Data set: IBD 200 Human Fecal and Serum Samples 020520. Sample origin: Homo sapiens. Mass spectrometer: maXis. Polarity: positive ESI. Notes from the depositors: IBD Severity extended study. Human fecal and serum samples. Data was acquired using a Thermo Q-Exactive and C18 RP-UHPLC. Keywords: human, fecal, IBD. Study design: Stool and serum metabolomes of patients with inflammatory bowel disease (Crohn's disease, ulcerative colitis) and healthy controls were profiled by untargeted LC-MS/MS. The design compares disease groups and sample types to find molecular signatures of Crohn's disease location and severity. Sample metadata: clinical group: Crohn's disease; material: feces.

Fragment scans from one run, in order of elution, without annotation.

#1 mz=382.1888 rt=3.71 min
[221.1262, 13]|[262.0724, 14]|[321.1241, 11]|[365.0551, 12]|[382.1903, 100]

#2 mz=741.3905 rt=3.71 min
[209.0799, 5]|[330.9122, 5]|[622.0220, 5]|[644.0017, 6]|[741.3866, 100]

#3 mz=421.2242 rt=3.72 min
[116.0728, 4]|[131.0026, 4]|[136.0687, 3]|[149.0132, 4]|[152.8923, 3]
[362.8900, 3]|[418.2118, 13]|[418.7190, 11]|[419.2216, 9]|[421.2221, 100]

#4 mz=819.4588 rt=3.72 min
[683.9447, 2]|[816.3782, 2]|[819.4590, 100]

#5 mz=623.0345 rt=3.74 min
[331.9535, 9]|[393.9701, 13]|[413.9760, 10]|[415.9722, 13]|[455.9866, 13]
[475.9943, 15]|[477.9893, 31]|[540.0067, 77]|[558.0172, 24]|[623.0324, 100]

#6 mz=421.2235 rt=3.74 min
[89.0609, 4]|[162.9144, 3]|[287.1315, 4]|[294.1546, 6]|[316.1049, 3]
[418.2150, 10]|[418.7116, 7]|[419.2272, 4]|[419.7204, 5]|[421.2221, 100]

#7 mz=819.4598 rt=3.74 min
[493.7132, 3]|[607.2478, 3]|[819.4539, 100]

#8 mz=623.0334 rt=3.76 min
[393.9709, 12]|[413.9748, 8]|[415.9731, 8]|[455.9886, 12]|[475.9933, 14]
[477.9883, 24]|[540.0059, 72]|[541.0089, 8]|[558.0165, 20]|[623.0323, 100]

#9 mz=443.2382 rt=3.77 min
[277.0981, 3]|[305.1485, 2]|[321.2017, 2]|[405.2032, 2]|[418.2130, 3]
[440.2298, 11]|[440.7286, 8]|[441.2292, 6]|[441.2763, 2]|[443.2346, 100]

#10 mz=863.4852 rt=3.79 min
[181.0263, 19]|[696.8302, 6]|[863.4799, 100]

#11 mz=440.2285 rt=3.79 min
[237.1218, 9]|[249.1202, 9]|[305.1571, 22]|[440.2280, 100]

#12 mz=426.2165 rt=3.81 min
[139.0847, 7]|[193.1160, 5]|[200.0821, 6]|[264.9869, 5]|[367.9614, 5]
[370.9850, 6]|[426.2150, 100]

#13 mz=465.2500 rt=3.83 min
[89.0615, 5]|[180.1011, 3]|[263.1412, 3]|[298.1219, 2]|[303.1581, 3]
[364.9619, 2]|[462.2398, 12]|[462.7430, 14]|[463.2385, 3]|[465.2480, 100]

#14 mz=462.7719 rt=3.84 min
[133.0845, 100]|[305.1196, 57]|[388.9156, 55]|[426.2124, 58]|[449.2369, 62]

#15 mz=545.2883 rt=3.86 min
[86.1001, 6]|[133.0855, 7]|[136.0780, 6]|[173.1400, 5]|[202.0512, 7]
[542.2731, 13]|[542.7761, 7]|[543.2203, 5]|[543.2900, 11]|[545.2854, 100]

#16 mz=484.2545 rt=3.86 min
[89.0588, 7]|[101.0601, 9]|[166.0886, 9]|[355.2356, 7]|[393.2103, 9]
[417.1745, 7]|[447.1458, 8]|[448.7257, 9]|[481.2643, 13]|[484.2491, 100]

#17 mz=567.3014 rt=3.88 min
[133.0873, 4]|[211.1100, 7]|[339.1656, 36]|[340.1754, 5]|[452.2506, 9]
[564.2876, 19]|[564.3600, 4]|[564.7904, 7]|[565.2968, 21]|[567.2994, 100]

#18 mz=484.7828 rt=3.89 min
[86.0976, 85]|[89.0601, 100]|[133.0872, 83]|[182.0771, 57]|[339.0904, 52]
[350.8947, 68]|[438.2397, 52]|[482.2862, 50]

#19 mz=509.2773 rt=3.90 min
[89.0618, 2]|[229.1551, 3]|[405.2152, 1]|[437.2358, 1]|[498.2590, 2]
[506.2709, 9]|[506.7680, 4]|[507.2749, 2]|[507.7756, 2]|[509.2744, 100]

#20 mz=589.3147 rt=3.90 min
[89.0578, 6]|[133.0854, 9]|[180.0980, 5]|[558.0220, 6]|[586.0434, 7]
[586.3152, 6]|[586.7980, 10]|[587.3120, 12]|[587.8057, 9]|[589.3105, 100]

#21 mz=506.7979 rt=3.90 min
[133.0857, 69]|[217.1052, 87]|[263.1374, 69]|[303.1694, 70]|[346.1113, 70]
[363.0552, 70]|[372.9986, 72]|[384.8781, 74]|[470.7343, 71]|[505.2915, 100]

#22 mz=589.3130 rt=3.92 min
[89.0603, 9]|[133.0873, 7]|[199.1820, 4]|[291.1458, 4]|[440.1266, 3]
[586.2949, 9]|[586.7962, 8]|[587.3080, 13]|[587.8098, 5]|[589.3113, 100]

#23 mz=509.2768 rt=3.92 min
[89.0611, 5]|[133.0855, 19]|[211.1418, 4]|[219.1126, 10]|[229.1549, 8]
[443.1591, 4]|[494.1741, 4]|[506.2653, 8]|[509.2742, 100]

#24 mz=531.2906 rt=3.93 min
[87.0438, 3]|[168.0644, 2]|[177.1028, 3]|[302.1405, 2]|[425.0605, 2]
[528.2769, 11]|[528.7810, 8]|[531.2867, 100]

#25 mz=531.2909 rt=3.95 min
[169.0220, 2]|[215.1381, 2]|[303.1582, 2]|[306.1489, 2]|[437.2263, 2]
[516.2066, 2]|[528.2749, 7]|[528.7831, 3]|[529.3239, 2]|[531.2874, 100]

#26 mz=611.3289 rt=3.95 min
[86.0958, 3]|[133.0848, 8]|[303.1649, 4]|[489.2309, 3]|[518.6797, 3]
[608.3156, 15]|[608.8260, 6]|[609.3154, 8]|[609.8280, 8]|[611.3228, 100]

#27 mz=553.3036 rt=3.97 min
[89.0589, 5]|[248.1429, 4]|[305.1553, 5]|[366.1262, 4]|[385.0979, 4]
[388.8849, 3]|[471.0933, 5]|[550.2960, 14]|[550.7889, 3]|[553.3008, 100]

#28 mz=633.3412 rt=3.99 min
[89.0614, 7]|[131.0674, 3]|[133.0850, 6]|[177.1111, 7]|[217.1038, 4]
[523.1895, 3]|[630.3340, 13]|[630.8345, 8]|[631.3381, 8]|[633.3392, 100]

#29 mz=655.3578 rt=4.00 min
[84.0826, 4]|[133.0840, 6]|[265.1615, 5]|[609.0671, 5]|[652.2924, 4]
[652.3426, 9]|[653.2682, 4]|[653.3502, 12]|[655.3488, 100]

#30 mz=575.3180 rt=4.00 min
[133.0866, 55]|[229.1525, 50]|[449.2412, 48]|[465.0999, 55]|[528.2407, 47]
[572.3073, 100]|[573.2999, 73]

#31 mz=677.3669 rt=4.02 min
[89.0616, 10]|[133.0849, 8]|[166.0843, 5]|[180.1025, 6]|[484.7206, 8]
[666.7582, 6]|[674.3431, 7]|[674.8582, 13]|[675.8621, 7]|[677.3662, 100]

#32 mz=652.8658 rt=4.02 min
[89.0596, 100]|[131.0679, 51]|[133.0877, 75]|[155.0711, 61]|[177.1160, 63]
[303.1757, 60]|[481.2600, 51]|[484.8477, 58]|[497.7609, 49]|[507.6794, 59]

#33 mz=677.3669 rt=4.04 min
[133.0872, 4]|[177.1099, 2]|[256.1428, 2]|[583.1511, 3]|[664.8367, 2]
[666.8690, 3]|[674.3513, 15]|[674.8607, 8]|[675.3532, 4]|[677.3640, 100]

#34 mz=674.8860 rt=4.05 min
[133.0855, 100]|[180.1008, 20]|[226.9490, 22]|[303.1718, 27]|[331.1767, 23]
[630.3027, 22]

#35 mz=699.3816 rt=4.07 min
[133.0839, 7]|[375.1996, 3]|[393.2126, 3]|[644.0101, 15]|[696.3723, 8]
[696.8769, 12]|[697.3705, 5]|[697.8714, 6]|[699.3778, 100]

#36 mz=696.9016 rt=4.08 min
[89.0622, 62]|[133.0867, 100]|[247.0879, 38]|[283.1754, 37]|[288.9281, 39]
[622.0236, 71]|[626.8680, 44]|[641.0748, 39]|[695.2758, 34]|[695.3401, 52]

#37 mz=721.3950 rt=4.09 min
[89.0629, 6]|[175.0991, 4]|[710.9190, 6]|[718.3789, 11]|[718.8856, 5]
[721.3881, 100]

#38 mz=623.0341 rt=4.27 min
[393.9699, 13]|[413.9766, 9]|[415.9728, 11]|[455.9836, 14]|[475.9935, 14]
[477.9896, 32]|[540.0070, 80]|[541.0099, 10]|[558.0161, 23]|[623.0311, 100]

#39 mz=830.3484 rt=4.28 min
[180.1016, 40]|[181.1023, 6]|[280.0956, 6]|[303.1709, 100]|[304.1781, 19]
[403.0988, 8]|[528.1851, 26]|[529.1801, 16]|[558.2003, 6]|[622.0251, 6]

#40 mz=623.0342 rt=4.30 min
[393.9682, 11]|[413.9779, 10]|[415.9733, 8]|[455.9887, 13]|[475.9942, 14]
[477.9886, 30]|[540.0052, 70]|[541.0065, 8]|[558.0172, 25]|[623.0311, 100]

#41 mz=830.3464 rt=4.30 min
[180.1019, 41]|[181.1055, 9]|[301.1624, 6]|[303.1694, 100]|[304.1747, 14]
[391.0963, 7]|[403.1030, 11]|[528.1794, 21]|[529.1860, 17]|[693.2618, 6]

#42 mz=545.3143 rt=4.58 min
[271.1431, 35]|[272.1510, 10]|[297.1603, 47]|[298.1657, 18]|[406.2168, 22]
[419.2202, 12]|[420.2259, 25]|[421.2369, 100]|[422.2378, 37]|[545.3118, 19]

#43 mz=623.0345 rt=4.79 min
[393.9714, 11]|[413.9776, 9]|[415.9701, 11]|[455.9884, 14]|[475.9954, 13]
[477.9888, 24]|[540.0073, 79]|[541.0073, 11]|[558.0161, 20]|[623.0323, 100]

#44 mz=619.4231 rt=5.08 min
[331.9545, 8]|[393.9702, 16]|[413.9768, 10]|[415.9703, 10]|[455.9870, 19]
[475.9944, 13]|[477.9894, 30]|[540.0054, 100]|[541.0059, 8]|[558.0153, 30]

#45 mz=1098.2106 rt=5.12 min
[477.1874, 15]|[478.1913, 5]|[644.0107, 100]|[644.9392, 3]|[645.0157, 12]
[646.0196, 3]

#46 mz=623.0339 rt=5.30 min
[393.9713, 12]|[413.9757, 8]|[415.9722, 10]|[455.9846, 11]|[475.9934, 12]
[477.9881, 30]|[540.0062, 67]|[541.0074, 11]|[558.0153, 21]|[623.0306, 100]

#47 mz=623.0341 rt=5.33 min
[393.9698, 13]|[413.9755, 9]|[415.9714, 9]|[455.9875, 11]|[475.9930, 11]
[477.9887, 27]|[540.0063, 76]|[541.0073, 11]|[558.0165, 22]|[623.0311, 100]

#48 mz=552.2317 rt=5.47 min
[395.2254, 80]|[413.2366, 100]|[414.2379, 24]|[431.2459, 40]|[493.1927, 95]
[511.2042, 89]|[512.2045, 20]|[529.2155, 96]|[530.2184, 39]|[547.2209, 19]

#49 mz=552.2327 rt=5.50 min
[395.2272, 61]|[396.2268, 20]|[413.2365, 100]|[414.2415, 34]|[493.1953, 69]
[494.1927, 31]|[511.2041, 86]|[512.2028, 29]|[529.2137, 71]|[530.2163, 24]

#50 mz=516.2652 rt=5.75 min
[429.2311, 31]|[430.2343, 7]|[445.2257, 6]|[447.2459, 47]|[448.2400, 10]
[463.2851, 8]|[465.2505, 100]|[466.2576, 29]|[467.2646, 6]|[493.2495, 7]

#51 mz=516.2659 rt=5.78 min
[129.0421, 6]|[291.9958, 5]|[429.2292, 33]|[447.2383, 39]|[448.2439, 11]
[456.2581, 4]|[465.2535, 100]|[466.2561, 32]|[467.2428, 7]|[469.1186, 6]

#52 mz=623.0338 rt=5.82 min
[393.9702, 13]|[413.9754, 8]|[415.9708, 7]|[455.9888, 11]|[475.9927, 14]
[477.9889, 29]|[540.0057, 72]|[541.0106, 11]|[558.0170, 21]|[623.0314, 100]

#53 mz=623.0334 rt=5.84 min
[351.9611, 5]|[393.9716, 8]|[415.9730, 7]|[455.9867, 11]|[475.9901, 13]
[477.9901, 21]|[540.0052, 68]|[541.0078, 7]|[558.0195, 18]|[623.0317, 100]

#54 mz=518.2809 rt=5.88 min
[395.2243, 26]|[413.2363, 69]|[414.2435, 12]|[431.2472, 100]|[432.2511, 26]
[449.2588, 65]|[450.2629, 17]|[467.2676, 21]|[468.2705, 10]|[495.2653, 10]

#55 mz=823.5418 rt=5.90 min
[357.2779, 6]|[449.2585, 7]|[467.2661, 5]|[622.0213, 4]|[805.5352, 19]
[806.5263, 14]|[823.5391, 100]

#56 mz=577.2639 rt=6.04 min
[349.0605, 12]|[397.2412, 39]|[415.2514, 67]|[416.2586, 22]|[433.2636, 47]
[495.2075, 100]|[496.2143, 24]|[513.2192, 93]|[514.2207, 22]|[531.2296, 11]

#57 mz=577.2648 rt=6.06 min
[397.2401, 34]|[398.2437, 15]|[415.2550, 58]|[416.2603, 22]|[433.2647, 33]
[434.2632, 12]|[495.2067, 100]|[496.2154, 33]|[513.2173, 77]|[514.2267, 26]

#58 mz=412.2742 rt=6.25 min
[149.1321, 5]|[175.1482, 7]|[195.1360, 8]|[221.1513, 5]|[243.2108, 7]
[247.1678, 9]|[321.2524, 6]|[339.2680, 6]|[357.2793, 100]|[358.2834, 28]

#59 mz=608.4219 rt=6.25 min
[339.2689, 4]|[357.2787, 100]|[358.2824, 26]|[359.2868, 5]|[403.2709, 5]
[412.2724, 8]|[412.7726, 5]|[431.2457, 5]|[449.2563, 7]|[608.4178, 14]

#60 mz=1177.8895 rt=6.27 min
[357.2791, 94]|[358.2823, 22]|[375.2896, 47]|[376.2927, 11]|[393.3007, 9]
[767.5826, 12]|[768.5861, 6]|[785.5934, 100]|[786.5971, 52]|[787.6003, 14]

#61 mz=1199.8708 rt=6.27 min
[415.2820, 71]|[416.2860, 18]|[417.2892, 3]|[433.2923, 8]|[608.4185, 3]
[608.9211, 2]|[807.5755, 100]|[808.5782, 51]|[809.5819, 15]|[810.5858, 3]

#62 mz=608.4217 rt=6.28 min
[339.2677, 5]|[357.2788, 100]|[358.2818, 25]|[359.2839, 4]|[403.2688, 6]
[412.2724, 8]|[412.7759, 4]|[431.2466, 5]|[449.2559, 9]|[608.4207, 9]

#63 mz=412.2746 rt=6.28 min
[147.1154, 7]|[161.1321, 5]|[175.1483, 6]|[215.1791, 6]|[247.1705, 8]
[261.1844, 5]|[339.2660, 5]|[357.2785, 100]|[358.2827, 22]|[395.2285, 7]

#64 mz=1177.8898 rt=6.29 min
[357.2785, 96]|[358.2818, 18]|[375.2896, 49]|[376.2951, 12]|[393.3019, 8]
[767.5804, 6]|[768.5855, 6]|[785.5935, 100]|[786.5969, 50]|[787.6013, 17]

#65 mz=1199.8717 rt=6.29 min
[415.2820, 96]|[416.2841, 19]|[417.2878, 4]|[433.2912, 10]|[434.2925, 3]
[608.4244, 1]|[807.5763, 100]|[808.5756, 57]|[809.5785, 16]|[810.5784, 2]

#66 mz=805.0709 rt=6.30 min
[357.2805, 2]|[413.2640, 4]|[415.2814, 100]|[416.2852, 22]|[417.2895, 2]
[433.2930, 12]|[434.2944, 2]|[608.4168, 11]|[608.9203, 10]|[609.4226, 2]

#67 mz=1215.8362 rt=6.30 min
[821.5273, 2]|[823.5400, 100]|[824.0247, 3]|[824.5470, 51]|[825.5386, 15]
[826.5370, 3]|[829.5721, 6]

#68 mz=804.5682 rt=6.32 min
[357.2768, 5]|[413.2652, 88]|[414.2697, 19]|[415.2820, 100]|[416.2863, 19]
[433.2936, 9]|[607.4110, 7]|[607.9100, 3]|[608.4188, 10]|[608.9202, 11]

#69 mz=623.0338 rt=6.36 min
[393.9711, 15]|[413.9785, 9]|[415.9715, 11]|[455.9874, 10]|[475.9933, 14]
[477.9896, 30]|[540.0063, 77]|[541.0107, 9]|[558.0187, 26]|[623.0311, 100]

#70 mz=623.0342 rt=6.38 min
[393.9715, 12]|[413.9774, 10]|[415.9737, 10]|[455.9875, 13]|[475.9946, 11]
[477.9884, 28]|[540.0071, 75]|[541.0135, 9]|[558.0148, 27]|[623.0322, 100]

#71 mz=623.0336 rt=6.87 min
[393.9698, 16]|[413.9768, 8]|[415.9720, 10]|[455.9859, 14]|[475.9944, 20]
[477.9918, 29]|[540.0063, 84]|[541.0115, 11]|[558.0192, 26]|[623.0322, 100]

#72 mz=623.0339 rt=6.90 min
[393.9703, 16]|[413.9724, 12]|[415.9736, 9]|[455.9860, 11]|[475.9916, 17]
[477.9891, 35]|[540.0067, 71]|[541.0096, 10]|[558.0205, 23]|[623.0319, 100]

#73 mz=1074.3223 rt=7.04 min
[260.1473, 5]|[453.2588, 9]|[453.2979, 100]|[454.3028, 19]|[455.3076, 6]
[644.0065, 22]|[645.0214, 7]|[870.7595, 5]

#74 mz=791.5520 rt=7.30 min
[359.2948, 9]|[397.2400, 3]|[415.2509, 33]|[416.2537, 9]|[433.2603, 45]
[434.2659, 10]|[451.2726, 100]|[452.2756, 27]|[453.2733, 5]|[791.5515, 63]

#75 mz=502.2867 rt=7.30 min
[397.2400, 34]|[398.2425, 10]|[415.2535, 69]|[416.2545, 17]|[433.2628, 100]
[434.2682, 20]|[451.2725, 99]|[452.2765, 22]|[453.2771, 5]|[469.2851, 4]

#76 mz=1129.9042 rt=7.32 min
[341.2847, 8]|[342.2882, 2]|[359.2944, 100]|[360.2975, 25]|[361.3004, 3]
[717.5806, 2]|[735.5932, 5]|[736.5934, 3]|[753.6035, 10]|[754.6105, 4]

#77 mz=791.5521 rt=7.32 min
[359.2965, 4]|[397.2427, 4]|[415.2520, 35]|[416.2527, 7]|[433.2632, 56]
[434.2668, 17]|[451.2728, 100]|[452.2766, 26]|[453.2767, 5]|[791.5490, 82]

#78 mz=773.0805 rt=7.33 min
[83.0860, 2]|[195.1339, 2]|[341.2813, 2]|[359.2953, 20]|[360.3000, 4]
[399.1647, 2]|[399.2865, 100]|[400.2910, 21]|[755.5288, 4]|[756.5352, 3]

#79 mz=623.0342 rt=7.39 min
[393.9680, 14]|[413.9778, 9]|[415.9718, 9]|[455.9897, 13]|[475.9926, 15]
[477.9903, 26]|[540.0067, 80]|[541.0092, 11]|[558.0168, 22]|[623.0314, 100]

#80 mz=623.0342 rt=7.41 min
[331.9542, 9]|[393.9686, 14]|[413.9743, 9]|[455.9887, 14]|[475.9935, 18]
[477.9871, 30]|[540.0060, 74]|[541.0129, 9]|[558.0182, 25]|[623.0314, 100]

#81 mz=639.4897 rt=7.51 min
[321.2099, 14]|[322.2122, 3]|[339.2200, 74]|[340.2240, 15]|[357.2308, 100]
[358.2345, 19]|[359.2341, 4]|[375.2417, 41]|[376.2455, 8]|[639.4860, 24]

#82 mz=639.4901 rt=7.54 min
[321.2100, 10]|[322.2141, 2]|[339.2204, 70]|[340.2237, 13]|[357.2307, 100]
[358.2340, 20]|[359.2355, 3]|[375.2412, 38]|[376.2451, 8]|[639.4865, 28]

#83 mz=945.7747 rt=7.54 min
[345.2372, 100]|[346.2405, 21]|[347.2435, 2]|[639.4866, 4]|[640.4909, 12]
[641.4938, 15]|[642.4949, 4]|[643.4807, 5]|[644.4805, 2]|[645.5018, 4]

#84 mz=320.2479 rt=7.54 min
[69.0715, 79]|[83.0863, 100]|[95.0857, 83]|[97.1015, 83]|[121.1003, 84]
[149.1325, 61]|[163.1494, 79]|[205.1924, 63]|[247.2436, 59]|[265.2510, 68]

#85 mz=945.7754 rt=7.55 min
[345.2372, 100]|[346.2409, 19]|[347.2450, 2]|[639.4885, 5]|[640.4894, 14]
[641.4921, 18]|[642.4945, 5]|[643.4799, 7]|[644.4847, 3]|[645.4999, 4]

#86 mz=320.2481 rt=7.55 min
[85.1023, 54]|[93.0701, 40]|[97.1000, 52]|[107.0856, 100]|[111.0788, 72]
[111.1186, 48]|[121.1013, 99]|[125.0941, 78]|[149.1323, 77]|[247.2427, 63]

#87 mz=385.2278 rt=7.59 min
[321.2108, 42]|[322.2133, 6]|[324.3232, 5]|[325.1943, 5]|[339.2187, 100]
[340.2238, 15]|[342.2307, 4]|[357.2292, 39]|[358.2358, 6]|[363.2401, 5]

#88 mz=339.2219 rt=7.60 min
[56.9663, 2]|[81.0023, 2]|[83.0868, 2]|[115.9787, 3]|[124.9883, 2]
[205.0830, 2]|[321.2088, 49]|[322.2116, 12]|[323.2123, 2]|[339.2200, 100]

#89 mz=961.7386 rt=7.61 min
[657.4645, 4]|[661.4681, 100]|[662.4764, 43]|[663.4768, 12]|[667.4781, 10]

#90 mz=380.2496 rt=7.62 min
[80.9493, 12]|[170.9962, 9]|[174.9916, 7]|[321.2084, 59]|[322.2162, 11]
[339.2198, 100]|[340.2273, 27]|[345.2363, 6]|[357.2309, 44]

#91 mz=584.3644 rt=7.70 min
[525.3273, 5]|[543.3342, 21]|[553.0110, 6]|[558.0186, 4]|[561.3450, 100]
[562.3433, 28]|[563.3508, 15]|[579.3579, 27]

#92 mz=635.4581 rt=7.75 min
[337.1661, 5]|[337.2029, 50]|[338.2068, 8]|[343.2233, 4]|[355.2166, 100]
[356.2178, 28]|[357.2185, 4]|[373.2267, 62]|[374.2267, 10]|[635.4565, 26]

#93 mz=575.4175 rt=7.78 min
[281.9885, 5]|[337.2044, 5]|[355.2343, 10]|[379.1829, 4]|[569.3458, 5]
[575.4129, 100]

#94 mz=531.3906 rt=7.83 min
[249.1164, 5]|[349.1669, 4]|[432.2411, 5]|[450.2642, 4]|[531.3857, 100]

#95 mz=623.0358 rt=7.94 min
[331.9557, 9]|[393.9708, 13]|[415.9706, 10]|[455.9878, 10]|[475.9951, 16]
[477.9880, 21]|[540.0057, 81]|[541.0123, 9]|[558.0183, 32]|[623.0311, 100]

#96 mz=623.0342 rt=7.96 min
[393.9687, 14]|[413.9782, 7]|[415.9713, 9]|[455.9890, 15]|[475.9922, 18]
[477.9900, 24]|[540.0058, 76]|[541.0094, 10]|[558.0171, 27]|[623.0321, 100]

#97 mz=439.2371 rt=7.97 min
[128.9531, 7]|[203.1019, 5]|[234.9519, 6]|[319.1921, 74]|[320.1978, 13]
[321.1971, 6]|[337.2036, 100]|[338.2107, 26]|[355.2155, 17]

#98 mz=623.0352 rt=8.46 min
[331.9537, 8]|[393.9709, 13]|[415.9724, 10]|[455.9851, 12]|[475.9933, 12]
[477.9877, 25]|[540.0052, 79]|[541.0028, 11]|[558.0150, 28]|[623.0316, 100]

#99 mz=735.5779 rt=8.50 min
[337.2089, 6]|[377.1476, 12]|[379.2810, 100]|[380.2876, 20]|[383.1820, 5]

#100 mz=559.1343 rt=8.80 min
[184.8885, 4]|[341.3177, 4]|[559.1310, 100]
